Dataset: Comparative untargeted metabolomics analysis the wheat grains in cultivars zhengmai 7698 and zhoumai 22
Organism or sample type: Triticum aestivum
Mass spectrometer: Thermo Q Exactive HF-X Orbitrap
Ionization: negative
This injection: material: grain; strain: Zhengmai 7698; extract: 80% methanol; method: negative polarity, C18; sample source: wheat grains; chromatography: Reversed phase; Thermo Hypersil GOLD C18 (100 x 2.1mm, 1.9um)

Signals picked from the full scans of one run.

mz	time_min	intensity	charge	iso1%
611.1656	9.49	1.0e6	-	-
413.1923	9.50	7.8e6	1	23
549.1674	9.50	7.7e6	1	24
481.1797	9.50	7.6e6	1	24
227.2014	9.50	5.4e6	1	15
295.1890	9.50	5.0e6	1	14
685.1426	9.50	4.3e6	1	23
407.1753	9.50	3.4e6	1	23
753.1301	9.50	3.2e6	1	26
407.2025	9.50	3.0e6	1	19
821.1180	9.50	2.4e6	1	31
431.1639	9.50	1.8e6	-	-
850.4833	9.50	1.4e6	-	-
357.1597	9.50	1.3e6	-	-
475.1626	9.50	1.3e6	-	-
577.4243	9.50	1.3e6	-	-
543.1508	9.50	1.2e6	-	-
611.1381	9.50	1.2e6	-	-
713.3997	9.50	1.1e6	-	-
617.1549	9.51	4.8e6	1	26
499.1515	9.51	2.1e6	1	19
635.1269	9.51	1.4e6	-	-
567.1391	9.51	1.4e6	-	-
889.1055	9.51	1.3e6	1	35
703.1146	9.51	1.3e6	-	-
363.1768	9.51	1.1e6	-	-
771.1015	9.51	1.0e6	-	-
449.3251	9.53	4.3e6	1	31
619.4221	9.53	2.1e6	1	44
327.2906	9.53	1.6e6	-	-
447.2520	9.55	1.5e6	-	-
546.2816	9.56	7.0e6	1	24
551.2606	9.56	5.1e6	1	23
614.2693	9.56	2.3e6	1	26
459.3118	9.56	2.2e6	1	29
682.2568	9.56	1.4e6	1	36
687.2354	9.56	1.2e6	-	-
413.3273	9.56	1.1e6	-	-
634.3343	9.57	3.1e6	1	42
702.3212	9.57	1.7e6	1	31
619.2481	9.57	1.7e6	1	32
395.3165	9.58	4.1e6	1	28
326.2700	9.58	1.5e6	-	-
623.2717	9.58	1.3e6	-	-
517.3380	9.59	2.0e6	1	28
398.3359	9.59	1.4e6	-	-
1239.6248	9.60	5.5e6	1	54
1307.6123	9.60	3.8e6	1	64
481.2592	9.60	3.4e6	1	29
1375.5990	9.60	2.5e6	1	64
1321.8886	9.60	2.5e6	1	79
818.5568	9.60	2.4e6	1	56
548.2973	9.60	2.3e6	1	35
224.0689	9.60	2.1e6	-	-
1061.6790	9.60	1.6e6	1	72
1443.5866	9.60	1.6e6	-	-
1209.8397	9.60	1.5e6	1	58
666.2776	9.60	1.3e6	-	-
465.3200	9.60	1.2e6	-	-
1171.6379	9.61	8.0e6	1	56
366.1247	9.61	7.1e6	1	25
530.3022	9.61	6.2e6	1	24
409.2362	9.61	2.9e6	1	20
598.2897	9.61	2.1e6	-	-
584.3576	9.61	1.5e6	-	-
606.3083	9.61	1.3e6	-	-
806.2639	9.61	1.2e6	1	29
397.3323	9.62	5.5e6	-	-
221.6190	9.62	1.3e6	-	-
447.2956	9.62	1.2e6	-	-
446.2893	9.62	1.2e6	-	-
734.2653	9.62	1.1e6	-	-
880.2686	9.63	8.3e6	1	38
754.5034	9.63	7.1e6	1	43
948.2558	9.63	7.0e6	1	35
1016.2432	9.63	5.5e6	1	34
813.2848	9.63	4.2e6	1	29
1480.9427	9.63	4.0e6	1	79
1084.2306	9.63	3.7e6	1	36
1152.2179	9.63	2.4e6	1	45
491.3227	9.63	2.2e6	-	-
1220.2045	9.63	1.4e6	1	46
584.5266	9.63	1.4e6	1	44
1444.5895	9.63	1.1e6	-	-
378.3014	9.64	7.5e6	1	26
816.6215	9.64	6.5e6	1	51
453.2650	9.64	6.1e6	1	27
988.6203	9.64	4.8e6	-	-
626.5732	9.64	3.3e6	1	39
130.9431	9.64	2.7e6	-	-
397.1352	9.64	2.5e6	-	-
1055.6045	9.64	2.4e6	-	-
323.2591	9.64	2.1e6	-	-
772.6229	9.64	1.9e6	-	-
473.3641	9.64	1.3e6	-	-
609.5579	9.64	1.2e6	-	-
812.6261	9.64	1.2e6	1	49
457.3326	9.65	3.6e6	1	38
522.2840	9.65	2.2e6	1	35
465.3408	9.65	1.5e6	1	34
